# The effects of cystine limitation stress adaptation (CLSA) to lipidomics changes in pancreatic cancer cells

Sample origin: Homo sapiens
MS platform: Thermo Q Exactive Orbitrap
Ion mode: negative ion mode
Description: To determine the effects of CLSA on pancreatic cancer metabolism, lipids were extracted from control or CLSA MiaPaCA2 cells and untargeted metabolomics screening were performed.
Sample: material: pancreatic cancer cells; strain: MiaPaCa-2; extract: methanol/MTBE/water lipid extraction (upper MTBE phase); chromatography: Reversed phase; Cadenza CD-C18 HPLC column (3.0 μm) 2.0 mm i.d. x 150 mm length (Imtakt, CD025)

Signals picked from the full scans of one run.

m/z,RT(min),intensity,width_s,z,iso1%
453.1987,10.63,6.1e4,27,-,-
371.1351,10.63,6.0e4,25,-,-
570.2418,10.63,6.0e4,20,-,-
285.1710,10.63,5.9e4,35,-,-
536.2364,10.63,5.2e4,16,-,-
345.1561,10.68,5.5e5,25,1,12
247.0826,10.68,5.4e5,77,-,-
333.1197,10.68,5.0e5,22,-,-
333.1560,10.68,4.6e5,23,-,-
259.0824,10.68,4.3e5,20,-,-
479.2142,10.68,4.1e5,22,-,-
436.1820,10.68,4.1e5,16,-,-
299.1141,10.68,3.9e5,27,1,16
394.1362,10.68,3.8e5,16,-,-
261.0981,10.68,3.8e5,30,-,-
301.1297,10.68,3.7e5,25,-,-
289.0932,10.68,3.5e5,25,-,-
315.1454,10.68,3.5e5,30,1,18
405.1776,10.68,3.5e5,30,-,-
243.0877,10.68,3.2e5,25,-,-
363.1668,10.68,3.2e5,25,-,-
242.9438,10.68,3.1e5,30,-,-
396.1516,10.68,3.0e5,16,-,-
199.0620,10.68,2.8e5,20,-,-
190.9292,10.68,2.7e5,21,-,-
449.2036,10.68,2.4e5,20,-,-
494.2248,10.68,2.3e5,16,-,-
379.1616,10.68,2.3e5,25,-,-
359.1353,10.68,2.3e5,32,-,-
433.1721,10.68,2.3e5,32,-,-
241.0723,10.68,2.2e5,20,-,-
466.1936,10.68,2.2e5,18,-,-
491.2140,10.68,2.2e5,28,-,-
285.0983,10.68,2.2e5,18,-,-
264.9346,10.68,2.1e5,13,-,-
387.1667,10.68,2.1e5,22,-,-
299.1503,10.68,2.1e5,20,-,-
329.1247,10.68,2.0e5,28,-,-
197.0827,10.68,2.0e5,63,-,-
505.2655,10.68,2.0e5,15,-,-
505.2294,10.68,2.0e5,42,-,-
553.2500,10.68,2.0e5,18,-,-
305.1611,10.68,1.9e5,22,-,-
257.1398,10.68,1.9e5,23,-,-
508.2040,10.68,1.9e5,22,-,-
345.1196,10.68,1.8e5,30,-,-
321.1560,10.68,1.8e5,22,-,-
387.2029,10.68,1.8e5,20,-,-
377.1823,10.68,1.8e5,27,-,-
381.1327,10.68,1.8e5,13,1,32
255.1241,10.68,1.7e5,20,-,-
231.0514,10.68,1.7e5,20,-,-
419.1566,10.68,1.7e5,20,-,-
480.2092,10.68,1.6e5,18,-,-
474.8797,10.68,1.6e5,28,-,-
420.1515,10.68,1.6e5,16,-,-
463.1826,10.68,1.6e5,22,-,-
445.1719,10.68,1.5e5,21,-,-
313.1296,10.68,1.5e5,35,-,-
424.1468,10.68,1.5e5,16,-,-
211.0983,10.68,1.5e5,50,-,-
503.2139,10.68,1.5e5,22,-,-
275.1501,10.68,1.5e5,27,-,-
498.2201,10.68,1.4e5,24,-,-
369.1560,10.68,1.4e5,20,-,-
271.1916,10.68,1.4e5,29,-,-
308.0991,10.68,1.4e5,19,-,-
291.1088,10.68,1.4e5,24,-,-
323.0907,10.68,1.4e5,22,-,-
247.1191,10.68,1.4e5,22,-,-
551.2710,10.68,1.3e5,23,-,-
425.1591,10.68,1.3e5,19,-,-
407.1565,10.68,1.3e5,28,-,-
533.2238,10.68,1.3e5,127,-,-
375.2032,10.68,1.3e5,20,-,-
331.1768,10.68,1.3e5,28,-,-
434.1670,10.68,1.3e5,16,-,-
489.2347,10.68,1.2e5,22,-,-
319.1040,10.68,1.2e5,22,-,-
497.2243,10.68,1.2e5,23,-,-
591.2669,10.68,1.2e5,28,-,-
366.1410,10.68,1.1e5,19,-,-
260.1221,10.68,1.1e5,24,-,-
327.1454,10.68,1.0e5,24,-,-
391.2092,10.68,9.5e4,13,-,-
293.1762,10.68,7.5e4,27,-,-
480.1724,10.68,7.4e4,17,-,-
491.2501,10.68,7.3e4,24,-,-
443.1933,10.68,6.6e4,21,-,-
584.2583,10.68,6.4e4,27,-,-
150.0570,10.68,5.6e4,34,-,-
619.3005,10.68,5.4e4,30,-,-
449.2399,10.68,5.4e4,24,-,-
357.2806,10.74,2.9e5,13,-,-
303.1453,10.74,2.2e5,33,-,-
401.1825,10.74,1.8e5,35,-,-
269.1032,10.74,1.7e5,31,-,-
385.1507,10.74,1.4e5,28,-,-
191.0145,10.74,1.4e5,19,-,-
331.1037,10.74,1.2e5,27,-,-
577.2876,10.74,1.1e5,27,-,-
275.0772,10.74,1.1e5,23,-,-
277.0931,10.74,1.1e5,43,-,-
199.1347,10.74,1.0e5,18,-,-
311.2233,10.74,1.0e5,35,-,-
436.1471,10.74,8.9e4,24,-,-
257.0670,10.74,7.5e4,31,-,-
531.2448,10.74,7.5e4,67,-,-
445.2452,10.74,5.0e4,42,-,-
375.1301,10.79,1.5e5,24,-,-
415.1614,10.79,1.0e5,35,-,-
507.2084,10.79,8.3e4,35,-,-
255.1605,10.79,8.1e4,86,-,-
271.1553,10.79,7.9e4,25,-,-
426.1726,10.83,3.0e5,8,-,-
381.1751,10.83,2.6e5,18,-,-
323.1353,10.83,7.6e4,37,-,-
269.1395,10.83,7.5e4,35,-,-
183.1034,10.83,7.5e4,11,-,-
233.0671,10.83,7.2e4,14,-,-
349.1874,10.83,7.0e4,35,-,-
561.2929,10.83,6.4e4,26,-,-
304.1123,10.83,6.4e4,21,-,-
212.9798,10.83,6.2e4,11,-,-
221.0048,10.83,5.2e4,29,-,-
257.1762,10.87,6.0e4,11,-,-
190.0154,10.92,8.2e4,14,-,-
289.0118,10.92,5.5e4,12,-,-
794.9556,10.92,5.1e4,22,-,-
365.1463,10.97,6.5e4,16,-,-
358.9953,11.00,5.2e4,76,-,-
328.9041,11.00,4.8e4,21,-,-
433.3332,11.03,1.2e5,11,-,-
433.0122,11.03,6.5e4,32,-,-
402.0070,11.03,5.9e4,51,-,-
230.9563,11.06,1.3e5,26,-,-
373.1128,11.06,7.7e4,48,-,-
336.1303,11.06,5.3e4,9,-,-
480.2091,11.10,1.1e5,9,-,-
380.1565,11.10,1.1e5,16,-,-
431.1557,11.10,9.2e4,34,-,-
459.1493,11.10,8.7e4,26,-,-
445.1337,11.10,7.3e4,38,-,-
406.1362,11.10,7.1e4,26,-,-
410.1676,11.10,6.5e4,18,-,-
341.2703,11.10,5.8e4,36,-,-
146.9670,11.13,3.8e5,419,-,-
436.1819,11.13,1.8e5,22,-,-
401.1073,11.13,1.4e5,16,-,-
385.1125,11.13,9.9e4,10,-,-
429.1390,11.13,9.7e4,57,-,-
519.2085,11.13,9.4e4,64,-,-
503.1757,11.13,9.3e4,44,-,-
230.0286,11.13,7.9e4,34,-,-
443.1546,11.13,7.8e4,57,-,-
387.1288,11.13,7.4e4,22,-,-
424.1832,11.13,6.8e4,24,-,-
389.1071,11.13,6.7e4,11,-,-
348.1302,11.13,6.6e4,22,-,-
438.1988,11.13,6.3e4,18,-,-
566.2478,11.13,6.1e4,34,-,-
531.2075,11.13,6.0e4,34,-,-
515.2132,11.13,5.7e4,28,-,-
477.3440,11.15,2.4e5,13,1,29
450.1988,11.15,6.4e4,31,-,-
216.0137,11.15,6.3e4,47,-,-
387.0916,11.15,5.6e4,12,-,-
447.0280,11.15,4.8e4,58,-,-
371.0966,11.18,6.8e4,46,-,-
415.1230,11.18,6.2e4,45,-,-
417.1399,11.18,6.1e4,50,-,-
501.1965,11.21,5.7e4,29,-,-
221.0672,11.23,6.7e4,32,-,-
271.0213,11.23,5.1e4,9,-,-
183.1034,11.23,5.0e4,18,-,-
326.9893,11.23,4.8e4,21,-,-
257.1762,11.27,5.3e4,73,-,-
549.2183,11.27,5.1e4,53,-,-
247.0012,11.27,4.8e4,40,-,-
144.9244,11.31,4.4e5,26,-,-
159.9765,11.31,2.2e5,26,-,-
307.2646,11.31,2.0e5,11,-,-
353.2703,11.31,8.3e4,10,-,-
447.1500,11.31,5.3e4,42,-,-
423.3276,11.31,5.0e4,30,-,-
447.3333,11.36,1.3e5,11,-,-
471.1869,11.36,5.3e4,29,-,-
451.0392,11.36,4.8e4,50,-,-
429.3230,11.40,3.3e5,11,-,-
584.4183,11.40,3.0e5,13,-,-
538.4114,11.40,1.3e5,11,-,-
156.9819,11.40,9.2e4,29,-,-
555.2676,11.40,5.9e4,81,-,-
478.8739,11.40,5.0e4,23,-,-
505.0113,11.40,5.0e4,29,-,-
393.2785,11.45,4.8e5,14,-,-
420.2975,11.45,2.9e5,14,-,-
471.2948,11.45,1.7e5,11,-,-
395.2750,11.45,1.5e5,11,-,-
431.2995,11.45,9.5e4,11,-,-
319.0027,11.45,7.3e4,39,-,-
269.1396,11.45,7.0e4,119,-,-
531.2450,11.45,6.7e4,29,-,-
301.0120,11.45,5.9e4,62,-,-
239.0154,11.45,5.4e4,23,-,-
271.1552,11.45,5.2e4,34,-,-
339.0091,11.45,4.9e4,41,-,-
385.1874,11.49,5.2e4,18,-,-
351.0090,11.54,6.0e4,25,-,-
269.2487,11.58,5.2e4,9,-,-
241.9968,11.58,4.8e4,23,-,-
995.1987,11.62,1.6e5,9,-,-
405.1406,11.62,6.7e4,21,-,-
174.0861,11.62,6.3e4,83,-,-
304.1123,11.62,5.5e4,25,-,-
216.0137,11.62,4.9e4,13,-,-
478.3311,11.66,2.3e5,13,1,24
397.3331,11.66,1.0e5,9,-,-
508.3775,11.66,8.4e4,11,-,-
306.1280,11.66,5.3e4,63,-,-
162.0206,11.66,4.8e4,50,-,-
271.2280,11.69,1.3e5,135,-,-
311.9750,11.69,6.7e4,58,-,-
323.0907,11.69,4.9e4,29,-,-
158.0832,11.73,8.7e4,19,-,-
144.0676,11.73,8.5e4,33,-,-
596.3949,11.76,1.1e5,8,-,-
794.9556,11.76,1.0e5,62,-,-
274.1380,11.76,8.2e4,22,-,-
260.9163,11.76,7.9e4,20,-,-
321.0184,11.76,6.9e4,35,-,-
551.2344,11.76,6.6e4,32,-,-
468.1730,11.76,6.6e4,11,-,-
341.1244,11.76,6.4e4,41,-,-
523.2399,11.76,6.2e4,45,-,-
179.0359,11.76,4.9e4,25,-,-
299.1140,11.80,4.5e5,15,-,-
229.1085,11.80,3.7e5,15,-,-
275.1138,11.80,3.3e5,20,-,-
289.0932,11.80,3.0e5,22,-,-
447.2244,11.80,3.0e5,20,-,-
283.1190,11.80,2.9e5,22,-,-
359.1354,11.80,2.8e5,19,-,-
349.1510,11.80,2.8e5,20,-,-
521.2608,11.80,2.7e5,23,-,-
229.1449,11.80,2.2e5,24,-,-
553.2503,11.80,2.1e5,18,-,-
291.1452,11.80,2.1e5,15,-,-
189.0412,11.80,2.0e5,15,-,-
185.0463,11.80,2.0e5,20,-,-
176.9988,11.80,2.0e5,51,-,-
423.1879,11.80,2.0e5,12,-,-
431.2994,11.80,1.9e5,18,-,-
307.1403,11.80,1.8e5,25,-,-
299.1504,11.80,1.8e5,20,-,-
253.1449,11.80,1.6e5,22,-,-
357.1561,11.80,1.6e5,32,-,-
313.1297,11.80,1.6e5,25,-,-
285.0982,11.80,1.6e5,20,-,-
167.0723,11.80,1.5e5,25,-,-
361.1872,11.80,1.5e5,15,-,-
435.2246,11.80,1.5e5,19,-,-
547.2396,11.80,1.4e5,32,-,-
609.2797,11.80,1.4e5,18,-,-
243.1605,11.80,1.4e5,117,-,-
494.2252,11.80,1.4e5,20,-,-
311.2233,11.80,1.3e5,22,-,-
327.1453,11.80,1.3e5,17,-,-
275.0773,11.80,1.3e5,27,-,-
611.2951,11.80,1.2e5,36,-,-
164.9579,11.80,1.2e5,36,-,-
405.2137,11.80,1.2e5,22,-,-
565.2518,11.80,1.2e5,30,1,35
591.2669,11.80,1.1e5,15,-,-
293.1761,11.80,1.1e5,15,-,-
472.8829,11.80,1.1e5,12,-,-
277.1295,11.80,1.1e5,24,-,-
335.0141,11.80,1.1e5,15,-,-
371.1717,11.80,1.1e5,38,-,-
187.1347,11.80,1.1e5,44,-,-
452.9237,11.80,1.1e5,24,-,-
595.2987,11.80,9.9e4,36,-,-
365.1823,11.80,9.4e4,65,-,-
258.1065,11.80,6.8e4,34,-,-
159.0083,11.80,6.7e4,27,-,-
365.1463,11.80,6.5e4,65,-,-
607.2984,11.80,6.4e4,30,-,-
299.1867,11.80,6.2e4,58,-,-
429.2138,11.80,6.1e4,43,-,-
369.1561,11.80,5.9e4,24,-,-
357.1923,11.80,5.9e4,40,-,-
501.2349,11.80,5.5e4,34,-,-
331.1403,11.84,4.1e5,24,-,-
463.2194,11.84,4.0e5,15,1,31
471.2945,11.84,3.8e5,14,-,-
503.3593,11.84,3.8e5,11,-,-
407.1931,11.84,3.5e5,18,1,15
445.3177,11.84,3.5e5,11,-,-
213.0775,11.84,3.4e5,32,-,-
204.9737,11.84,3.1e5,15,-,-
175.0620,11.84,2.8e5,15,-,-
405.1775,11.84,2.8e5,30,-,-
359.1718,11.84,2.8e5,18,-,-
215.0568,11.84,2.7e5,18,-,-
531.3541,11.84,2.6e5,11,-,-
217.1086,11.84,2.5e5,15,-,-
433.2089,11.84,2.3e5,18,-,-
329.1246,11.84,2.2e5,20,-,-
343.1404,11.84,2.1e5,15,-,-
461.2036,11.84,2.1e5,27,-,-
203.0933,11.84,2.1e5,18,-,-
401.1825,11.84,2.1e5,22,-,-
310.9314,11.84,2.1e5,47,-,-
373.1874,11.84,1.9e5,18,-,-
461.2400,11.84,1.9e5,18,-,-
257.1398,11.84,1.7e5,18,-,-
227.1295,11.84,1.6e5,18,-,-
502.2241,11.84,1.6e5,11,-,-
159.0308,11.84,1.5e5,12,-,-
247.1190,11.84,1.4e5,12,-,-
563.2725,11.84,1.4e5,16,-,-
225.0774,11.84,8.8e4,55,-,-
233.0671,11.84,8.0e4,30,-,-
279.1088,11.84,7.9e4,27,-,-
186.0861,11.84,6.4e4,90,-,-
443.1928,11.84,5.9e4,34,-,-
302.1331,11.84,5.7e4,19,-,-
367.2646,11.84,5.6e4,19,-,-
535.2758,11.84,5.5e4,22,-,-
517.2655,11.84,5.1e4,45,-,-
273.1345,11.89,5.8e5,22,-,-
375.1668,11.89,5.2e5,24,-,-
403.1982,11.89,3.9e5,24,1,16
537.2560,11.89,3.7e5,15,-,-
229.0721,11.89,3.4e5,18,-,-
341.2703,11.89,3.3e5,16,-,-
391.1982,11.89,3.1e5,20,-,-
255.0878,11.89,3.1e5,18,-,-
143.0359,11.89,2.8e5,55,-,-
217.0722,11.89,2.8e5,20,-,-
239.0930,11.89,2.5e5,27,-,-
431.1930,11.89,2.5e5,18,-,-
387.1666,11.89,2.1e5,24,-,-
519.2451,11.89,2.1e5,27,-,-
155.0724,11.89,2.0e5,27,-,-
297.2439,11.89,2.0e5,155,-,-
318.1281,11.89,1.9e5,36,-,-
241.1450,11.89,1.8e5,27,-,-
474.8799,11.89,1.8e5,40,-,-
465.1987,11.89,1.8e5,20,-,-
421.2085,11.89,1.8e5,13,-,-
389.1459,11.89,1.7e5,47,-,-
465.2350,11.89,1.7e5,24,-,-
189.0777,11.89,1.7e5,32,-,-
285.1346,11.89,1.6e5,24,-,-
473.2032,11.89,1.6e5,16,-,-
331.1766,11.89,1.5e5,16,-,-
245.1397,11.89,1.4e5,25,-,-
375.2031,11.89,1.4e5,32,-,-
381.3379,11.89,1.4e5,25,-,-
431.2293,11.89,1.4e5,18,-,-
505.2657,11.89,1.3e5,27,-,-
283.1918,11.89,1.3e5,18,-,-
387.2030,11.89,1.2e5,43,-,-
507.2453,11.89,1.1e5,45,-,-
423.3275,11.89,8.8e4,23,-,-
362.1544,11.89,7.6e4,43,-,-
285.2074,11.89,7.5e4,134,-,-
436.1924,11.89,6.8e4,23,-,-
211.0619,11.89,6.7e4,15,-,-
453.1983,11.89,5.9e4,43,-,-
357.1189,11.89,5.8e4,65,-,-
313.0926,11.89,5.8e4,20,-,-
539.2711,11.89,5.6e4,24,-,-
154.9971,11.89,5.6e4,32,-,-
165.0565,11.89,5.3e4,30,-,-
287.2230,11.89,4.9e4,21,-,-
213.0387,11.94,1.8e5,41,-,-
160.0705,11.94,1.5e5,55,-,-
213.0160,11.94,1.5e5,13,-,-
534.3569,11.94,1.4e5,11,-,-
593.2829,11.94,1.3e5,37,-,-
449.2404,11.94,1.3e5,21,-,-
489.2348,11.94,1.0e5,65,-,-
473.2836,11.94,9.6e4,20,-,-
407.1566,11.94,9.3e4,63,-,-
507.2085,11.94,9.2e4,40,-,-
315.1817,11.94,8.7e4,30,-,-
199.1347,11.94,8.7e4,16,-,-
401.1457,11.94,8.6e4,56,-,-
400.9100,11.94,8.6e4,34,-,-
341.1612,11.94,8.2e4,23,-,-
269.1761,11.94,7.2e4,56,-,-
607.2617,11.94,5.3e4,22,-,-
420.1968,11.99,1.1e5,27,-,-
227.0546,11.99,6.4e4,36,-,-
186.1143,11.99,5.6e4,67,-,-
473.1655,12.03,5.5e4,38,-,-
527.3959,12.07,5.7e4,16,-,-
575.2726,12.07,5.1e4,63,-,-
